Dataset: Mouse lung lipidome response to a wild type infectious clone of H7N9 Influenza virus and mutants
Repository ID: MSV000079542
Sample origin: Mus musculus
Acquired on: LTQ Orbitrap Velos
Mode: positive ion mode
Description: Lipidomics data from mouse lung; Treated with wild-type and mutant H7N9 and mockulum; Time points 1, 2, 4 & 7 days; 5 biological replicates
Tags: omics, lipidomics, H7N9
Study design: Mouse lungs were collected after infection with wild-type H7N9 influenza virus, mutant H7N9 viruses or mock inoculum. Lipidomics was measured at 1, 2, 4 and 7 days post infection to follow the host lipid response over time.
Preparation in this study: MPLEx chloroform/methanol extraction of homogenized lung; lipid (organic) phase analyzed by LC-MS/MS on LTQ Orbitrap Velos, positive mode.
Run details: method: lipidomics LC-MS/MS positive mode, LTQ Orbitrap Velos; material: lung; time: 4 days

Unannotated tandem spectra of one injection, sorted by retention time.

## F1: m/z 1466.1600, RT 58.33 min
strong (>30%): 720.6312 746.6326
medium (5-30%): 718.5938 719.7355 721.4939 734.6465 747.5480 748.6416 760.6400 903.7019 929.7815 1407.1671
weak (<5%): 732.5183 745.9556

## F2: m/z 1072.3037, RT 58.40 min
strong (>30%): 356.0546 1037.7919 1038.4199 1054.8855 1056.1542
medium (5-30%): 281.0691 281.9508 341.0756 355.1193 369.1760 429.1770 430.2026 445.3725 446.3975 462.2869 469.3043 503.1548 504.2352 578.4037 795.6792 798.0667 832.5610 844.9017 890.2399 984.1488 999.0571 1028.4413 1036.6667

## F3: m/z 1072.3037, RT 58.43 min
strong (>30%): 429.1653 503.2087 1036.7251 1037.3500 1053.9871
medium (5-30%): 267.0694 281.0383 341.2222 355.1091 371.1508 415.2819 445.1638 507.1213 658.4044 666.8759 761.6216 771.2307 799.4384 815.3691 824.6587 900.8872 905.6748 1012.0554 1012.9945 1015.0193 1028.0546 1035.3748 1055.0444

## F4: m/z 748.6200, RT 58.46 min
strong (>30%): 184.0084
medium (5-30%): 185.0299 186.0309 607.6012
weak (<5%): 624.5997

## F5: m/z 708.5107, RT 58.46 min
strong (>30%): 495.2652 551.3270 607.3899
medium (5-30%): 184.0729 663.4517
weak (<5%): 439.2000

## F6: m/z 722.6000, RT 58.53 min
strong (>30%): 184.0730
medium (5-30%): 185.0766 186.0773
weak (<5%): 598.5518

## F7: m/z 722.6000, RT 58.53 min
strong (>30%): 184.0385
medium (5-30%): 185.0369 186.0204 598.6083

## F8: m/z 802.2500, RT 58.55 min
strong (>30%): 184.0312 758.6427 759.5841
medium (5-30%): 185.0650 418.3723 660.6318 661.6277 677.6483 678.6949 679.6426 742.6254 783.8071 784.6859
weak (<5%): 743.6118 757.6818

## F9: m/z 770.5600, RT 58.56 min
strong (>30%): 629.6135 710.5979 711.5522
medium (5-30%): 184.0357 628.7811 709.5856 726.5773 727.5582
weak (<5%): 630.3056

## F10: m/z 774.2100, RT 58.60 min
strong (>30%): 184.0777 237.0996
medium (5-30%): 185.0677 311.1019 355.0898 371.1378 632.6894 633.6307 650.6622 731.5857
weak (<5%): 207.0593 385.2209 429.1150 459.1687 631.6183

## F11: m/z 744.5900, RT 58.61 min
strong (>30%): 184.0087 603.5573 684.5729
medium (5-30%): 685.5304
weak (<5%): 504.3424 683.5723

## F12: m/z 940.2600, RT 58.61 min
strong (>30%): 281.0182 445.2237 446.5246 447.2992 880.6704 884.3588 922.6157
medium (5-30%): 223.0510 282.0366 283.2281 330.0344 342.1973 355.2934 357.0735 358.3698 372.0220 373.1688 430.0812 431.2118 496.1869 598.7085 637.9580 683.6094 769.9854 851.9807 879.6318 904.7715 921.8875

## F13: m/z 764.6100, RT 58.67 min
strong (>30%): 184.0107
medium (5-30%): 184.9770 185.9834
weak (<5%): 623.5205

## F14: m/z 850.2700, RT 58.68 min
strong (>30%): 184.0162 355.0628 371.0696 373.0472 445.1494 447.1385 768.7771 790.6304 791.5989
medium (5-30%): 266.9711 268.9521 281.0841 341.0865 343.1505 356.1256 357.1288 372.1432 429.0398 430.2581 431.0869 446.1418 505.3592 519.1362 521.1733 667.6672 708.6880 709.7220 832.7626

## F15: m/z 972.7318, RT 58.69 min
strong (>30%): 954.8708
medium (5-30%): 630.7327 648.6919
weak (<5%): 768.8688 789.7291 835.1896 873.1610 909.7119 913.7347 915.0760 927.9266 955.7257

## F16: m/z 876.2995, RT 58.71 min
strong (>30%): 815.6913 816.6481 817.6000 857.6566 858.6675
medium (5-30%): 184.0107 281.0701 355.0798 371.0972 428.9932 445.1262 478.4249 506.4587 519.0482 577.1416 578.5080 592.4435 637.4086 692.6570 693.6595 735.5883 794.7375 798.4237 799.5526 813.9142 818.7443 830.8645 859.6218

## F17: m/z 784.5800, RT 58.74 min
strong (>30%): 725.6160
medium (5-30%): 184.0475 601.6100 643.6614 724.9540
weak (<5%): 726.3917

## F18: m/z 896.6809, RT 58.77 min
strong (>30%): 711.6215 837.6113 838.7463 878.7228
medium (5-30%): 305.9507 314.0820 564.4916 611.8840 655.6056 702.4539 709.5707 748.5842 755.8802 778.2660 793.8157 801.2704 809.6259 811.6851 836.5974 853.7455 860.7192 879.7101
weak (<5%): 725.5719 762.6753 795.8965 802.4769 808.7550 851.6547

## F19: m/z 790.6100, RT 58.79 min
strong (>30%): 184.0297 605.6222
medium (5-30%): 185.0505 186.0291 385.2521 406.3151 649.5690 747.6322
weak (<5%): 731.5649 772.7028

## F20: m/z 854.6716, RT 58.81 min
strong (>30%): 183.9917 669.6259 795.6678 796.6779 836.7067
medium (5-30%): 655.6714 671.6537 713.6409 731.5536 752.4387 767.2894 769.7585 794.7079 811.0166 837.7826
weak (<5%): 225.9887 306.0715 506.1825 598.5681 651.4835 712.5298 734.0182 772.6389 792.8000 793.7416 812.5518 818.7965 819.6821

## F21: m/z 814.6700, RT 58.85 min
strong (>30%): 184.0730
medium (5-30%): 185.0767 186.0774
weak (<5%): 124.9997

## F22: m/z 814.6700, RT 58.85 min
strong (>30%): 184.0112
medium (5-30%): 184.9968 186.0035 673.5968 755.5563 771.5653 795.8002 796.6984
weak (<5%): 629.6118 754.6072

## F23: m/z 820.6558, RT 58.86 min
strong (>30%): 184.0134 679.6431 760.6292 761.6372 762.6500
medium (5-30%): 635.6365 678.6416 759.7380 776.0029 776.6239 777.5684 802.7350
weak (<5%): 677.5996

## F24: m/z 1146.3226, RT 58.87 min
strong (>30%): 1112.2382
medium (5-30%): 281.0126 341.0153 355.0456 356.0517 371.1641 429.0416 430.0706 445.1226 503.1472 504.1099
weak (<5%): 266.9913 282.0111 342.0599 446.1315 1096.3418 1110.7587

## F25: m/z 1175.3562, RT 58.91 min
strong (>30%): 281.0922 341.0857 355.0777 356.1399 357.1104 429.2117 430.3212 431.1412 505.0925 1113.1929
medium (5-30%): 249.0449 267.0522 282.2715 283.1261 324.9337 342.1581 343.0798 371.1921 445.1749 446.2071 447.2251 503.2240 504.2320 579.2882 593.1539 649.1649 757.7659 1112.1497

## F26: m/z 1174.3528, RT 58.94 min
strong (>30%): 281.0741 341.0591 355.0656 356.0547 429.0621 430.0622 503.1210 504.1330 1112.2847
medium (5-30%): 267.0018 282.0172 326.0068 342.0453 356.9484 371.0908 372.2028 415.1005 445.1450 446.1069 519.2058 520.0029 577.1510 1110.7856
weak (<5%): 430.9278 578.3168 761.2681 889.2260 890.2417

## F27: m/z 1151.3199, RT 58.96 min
strong (>30%): 1116.2274
medium (5-30%): 355.1003 356.1024 357.0891 358.1035 429.0729 430.1301 431.1952 432.1019 433.1230 505.1989 1114.7791
weak (<5%): 281.0468 283.0487 341.1294 342.0343 343.0579 506.2337 507.1456 1100.3463

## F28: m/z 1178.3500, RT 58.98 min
strong (>30%): 343.0102 355.1172 356.1122 357.0331 429.1595 430.1554 431.0176 1115.4540
medium (5-30%): 266.9706 280.9309 282.0212 283.0088 341.0947 341.9464 358.0978 372.0609 373.1982 432.0967 445.2338 446.0837 447.2177 503.3194 505.1713 798.2366 897.6571 991.8431 1114.6895 1160.2482

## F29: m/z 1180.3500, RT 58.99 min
strong (>30%): 283.0773 326.9632 341.1029 355.2318 356.1468 359.1352 371.2046 373.1257 429.2052 430.1912 431.1736 432.1901 433.0978 503.2131 506.0028 655.1186 803.3928 1117.1038
medium (5-30%): 281.2867 343.2003 345.0581 357.1964 372.1818 418.1157 507.1184 553.3821 774.6954 1100.8955

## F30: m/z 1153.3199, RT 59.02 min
strong (>30%): 94.9100 97.9891 160.9443 191.8586 319.0143 335.6522 356.0657 359.6641 497.7254 507.0809 515.5392 516.6663 518.4935 532.1210 634.5201 640.2704 858.5950 945.2538 979.6080 1107.3452 1137.2627 1138.2701

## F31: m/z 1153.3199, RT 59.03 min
strong (>30%): 1118.2081

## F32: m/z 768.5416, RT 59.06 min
strong (>30%): 627.6176 709.5737
medium (5-30%): 628.3671 725.6117
weak (<5%): 184.0608

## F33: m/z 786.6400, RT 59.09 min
strong (>30%): 184.0471
medium (5-30%): 185.0228 726.6237 727.5852 768.7498

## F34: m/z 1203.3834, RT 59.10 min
strong (>30%): 429.1491 751.5353 753.4594 794.0306 799.7689 811.7485 816.3669 823.7765 844.8091 867.7629 965.7198 969.0594 1036.3252 1051.8472 1062.8811 1144.3981 1145.5590 1158.9150 1186.1770
medium (5-30%): 355.1156 519.4023 582.4600 672.3910 765.2153 784.8070 901.3083 982.2233 1154.4684

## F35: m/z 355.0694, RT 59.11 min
strong (>30%): 266.9853
medium (5-30%): 103.0924 175.0724 337.1196 339.0591
weak (<5%): 284.9889

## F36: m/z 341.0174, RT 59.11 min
strong (>30%): 324.9867 341.0178
weak (<5%): 91.0574

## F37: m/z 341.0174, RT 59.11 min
strong (>30%): 325.0251
medium (5-30%): 323.3681
weak (<5%): 285.3231 322.3983 325.7733

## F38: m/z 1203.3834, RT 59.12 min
strong (>30%): 429.1949 784.6555 785.5895 810.4546 822.9774 833.8639 1060.4315 1158.9761 1185.8623
medium (5-30%): 660.3527 667.3593 742.8593 765.6284 771.7804 781.6909 791.8215 798.1481 804.6134 805.2441 836.1313 889.2380 947.6466 956.1315 957.8048 1111.1697 1129.0895 1145.4851 1188.3707

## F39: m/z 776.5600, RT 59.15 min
strong (>30%): 385.2788 392.2730
medium (5-30%): 184.0219 237.0544 635.6709 651.6639 652.6647 732.5883 733.5953 758.6451
weak (<5%): 238.0446 239.0254 390.2996 393.0013

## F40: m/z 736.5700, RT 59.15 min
strong (>30%): 184.0732
medium (5-30%): 185.0768 186.0775 294.3156
weak (<5%): 266.2842

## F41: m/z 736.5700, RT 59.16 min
strong (>30%): 184.0288
medium (5-30%): 185.0292 186.0221
weak (<5%): 612.6561

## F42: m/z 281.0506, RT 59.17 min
strong (>30%): 263.1500
medium (5-30%): 169.1366 181.1319 207.0989 221.1020 222.0792 223.1685 235.1423 245.1936 262.1941 264.2108
weak (<5%): 113.0765 147.0256 167.0810 192.9282 205.1715 208.9534 224.1349 225.8423 253.0019

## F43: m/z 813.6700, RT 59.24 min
strong (>30%): 184.0398
medium (5-30%): 185.0318 186.0340 753.6108 754.5958 794.7588 795.7518
weak (<5%): 628.5979

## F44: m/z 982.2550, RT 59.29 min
strong (>30%): 280.9725 340.9916 355.0465 371.1310 429.0142 445.0775
medium (5-30%): 248.9440 250.9036 265.0030 266.8876 281.9542 297.0611 325.0690 341.9596 415.1008 430.0721 431.1678 503.2256 519.1783 521.2339 703.5922 964.0697 964.8771
weak (<5%): 252.1043 283.0297 356.0758 505.1100 798.7115

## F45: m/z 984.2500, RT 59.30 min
strong (>30%): 266.9745 267.9909 281.0326 283.0914 341.0562 355.0317 371.1564 373.1237 429.1051 445.1332 447.1541
medium (5-30%): 251.0235 282.0407 297.1314 327.0179 341.9788 343.0308 356.1980 357.1274 372.1162 414.9799 430.0975 431.0795 446.2036 503.2426 520.2738 521.2318 965.6880

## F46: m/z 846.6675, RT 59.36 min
strong (>30%): 661.6023 705.5815 787.6147
medium (5-30%): 184.0077 562.3231 564.1481 663.6125 786.8839 788.6545 803.5079 828.6509
weak (<5%): 475.1640 490.3622 590.3007 704.4962 748.7654 759.6632 775.6238 783.7880 810.6398 829.6110

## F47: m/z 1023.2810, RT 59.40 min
strong (>30%): 290.3276 372.2662 561.6837 599.6178 679.2773 768.6733 784.7749 816.2959 860.7526 881.8269 882.7754 935.2864 962.8210 963.8514 964.6997 986.9668 1004.8875 1006.0961 1014.7853
medium (5-30%): 552.1313 564.1268 684.2082 705.1041 861.6351 916.6283 923.8888 940.5321 1003.5411

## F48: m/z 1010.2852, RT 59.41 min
strong (>30%): 955.5806
medium (5-30%): 371.1045 899.7153 992.8741 993.7827
weak (<5%): 281.0480 355.1461 361.4385 371.9969 389.1964 429.1595 446.2355 565.0228 714.3533 728.2848 730.4805 744.7122 911.8489 951.7347 953.3263 967.0156 975.6523

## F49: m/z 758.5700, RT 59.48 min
strong (>30%): 184.0084 698.5326
medium (5-30%): 281.0914 503.1656 574.5241 617.5938 699.5326
weak (<5%): 429.0694 697.5731

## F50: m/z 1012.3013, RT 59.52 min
strong (>30%): 281.0145 504.2156 964.2365 978.3986
medium (5-30%): 282.0485 341.0786 355.1655 356.1100 371.0253 429.1701 430.1938 446.1475 503.3059 962.8805
weak (<5%): 248.9908 296.1932 342.1579 371.9677 415.1521 445.2778 956.8398

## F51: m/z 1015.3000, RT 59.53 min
strong (>30%): 281.1534 429.1693 430.2684 446.0834 504.2502 505.1971 964.8931 966.4022 980.2477
medium (5-30%): 282.2391 283.1414 325.0002 342.0054 343.0180 355.2193 357.1496 358.2664 371.0291 431.1272 432.1398 447.1029 506.0763 726.2640 727.5801 752.7062 833.7771 956.1071 965.7722
